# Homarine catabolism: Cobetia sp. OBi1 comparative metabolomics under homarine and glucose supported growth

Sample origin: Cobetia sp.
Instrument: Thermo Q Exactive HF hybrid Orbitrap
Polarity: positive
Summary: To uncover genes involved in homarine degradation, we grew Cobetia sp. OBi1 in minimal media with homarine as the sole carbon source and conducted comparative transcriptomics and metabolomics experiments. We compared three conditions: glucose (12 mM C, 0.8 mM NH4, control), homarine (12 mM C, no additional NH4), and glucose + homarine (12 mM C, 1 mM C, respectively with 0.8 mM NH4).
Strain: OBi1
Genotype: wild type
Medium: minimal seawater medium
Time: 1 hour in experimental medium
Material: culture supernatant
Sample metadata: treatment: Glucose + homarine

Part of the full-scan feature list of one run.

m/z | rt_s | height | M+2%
346.025 | 165 | 4.3e4 | -
383.114 | 165 | 3.4e4 | -
313.176 | 165 | 2.9e4 | -
149.071 | 165 | 2.8e4 | -
437.044 | 165 | 2.5e4 | -
220.170 | 165 | 2.4e4 | -
158.097 | 165 | 5.1e4 | -
279.020 | 165 | 4.0e4 | -
141.114 | 165 | 3.6e4 | -
261.121 | 165 | 3.3e4 | -
134.097 | 165 | 3.1e4 | -
397.974 | 165 | 2.5e4 | -
115.051 | 165 | 2.5e4 | -
188.046 | 165 | 2.4e4 | -
234.186 | 166 | 3.8e4 | -
294.207 | 166 | 3.0e4 | -
312.041 | 166 | 2.3e4 | -
299.044 | 167 | 2.5e4 | -
102.067 | 168 | 2.9e4 | -
98.049 | 168 | 2.3e4 | -
217.089 | 169 | 3.5e4 | -
195.088 | 169 | 2.5e4 | -
210.197 | 170 | 3.3e4 | -
97.042 | 171 | 3.7e4 | -
138.103 | 171 | 2.9e4 | -
159.031 | 171 | 2.2e4 | -
114.055 | 171 | 2.2e4 | -
79.042 | 172 | 3.1e4 | -
133.076 | 172 | 2.9e4 | -
73.085 | 172 | 2.5e4 | -
663.455 | 172 | 2.1e4 | -
134.072 | 173 | 4.3e4 | -
286.213 | 173 | 3.7e4 | -
230.093 | 173 | 3.2e4 | -
180.982 | 173 | 2.7e4 | -
239.176 | 173 | 2.6e4 | -
420.215 | 173 | 2.4e4 | -
273.127 | 173 | 2.2e4 | -
199.108 | 173 | 2.1e4 | -
294.952 | 173 | 1.9e4 | -
272.970 | 174 | 1.0e5 | -
230.140 | 174 | 4.3e4 | -
302.306 | 174 | 3.4e4 | -
207.124 | 174 | 3.4e4 | -
149.071 | 174 | 3.3e4 | -
244.155 | 174 | 2.6e4 | -
150.128 | 174 | 2.5e4 | -
253.061 | 174 | 2.3e4 | -
77.039 | 174 | 2.3e4 | -
105.045 | 175 | 8.0e4 | -
464.374 | 175 | 6.6e4 | -
155.045 | 175 | 6.0e4 | -
275.278 | 175 | 3.9e4 | -
233.186 | 175 | 3.6e4 | -
227.418 | 175 | 3.1e4 | -
155.118 | 175 | 2.8e4 | -
213.094 | 175 | 2.3e4 | -
133.134 | 175 | 1.9e4 | -
137.035 | 175 | 5.9e4 | -
126.078 | 175 | 5.8e4 | -
149.100 | 175 | 3.5e4 | -
206.045 | 175 | 2.6e4 | -
152.034 | 176 | 6.9e4 | -
208.170 | 176 | 2.7e4 | -
159.113 | 177 | 5.0e4 | -
124.112 | 177 | 3.3e4 | -
141.984 | 177 | 3.0e4 | -
72.045 | 177 | 2.5e4 | -
243.134 | 177 | 2.0e4 | -
174.186 | 178 | 5.0e4 | -
168.139 | 178 | 2.4e4 | -
371.327 | 180 | 3.1e4 | -
226.054 | 180 | 2.7e4 | -
101.060 | 180 | 2.3e4 | -
313.997 | 181 | 3.8e4 | -
313.176 | 181 | 2.6e4 | -
213.160 | 181 | 2.3e4 | -
183.113 | 181 | 2.2e4 | -
126.078 | 182 | 7.2e4 | -
185.092 | 182 | 3.7e4 | -
153.091 | 182 | 3.7e4 | -
197.173 | 182 | 3.2e4 | -
176.071 | 182 | 3.0e4 | -
134.118 | 182 | 2.9e4 | -
187.087 | 182 | 2.7e4 | -
167.082 | 182 | 2.6e4 | -
215.088 | 182 | 2.4e4 | -
420.215 | 182 | 2.1e4 | -
203.045 | 182 | 2.1e4 | -
183.102 | 182 | 1.9e4 | -
207.040 | 183 | 6.1e4 | -
163.059 | 183 | 3.6e4 | -
473.265 | 183 | 3.4e4 | -
343.154 | 183 | 2.8e4 | -
139.076 | 183 | 2.6e4 | -
229.061 | 183 | 2.5e4 | -
243.207 | 183 | 2.5e4 | -
203.082 | 183 | 2.5e4 | -
212.165 | 183 | 2.3e4 | -
199.108 | 183 | 2.0e4 | -
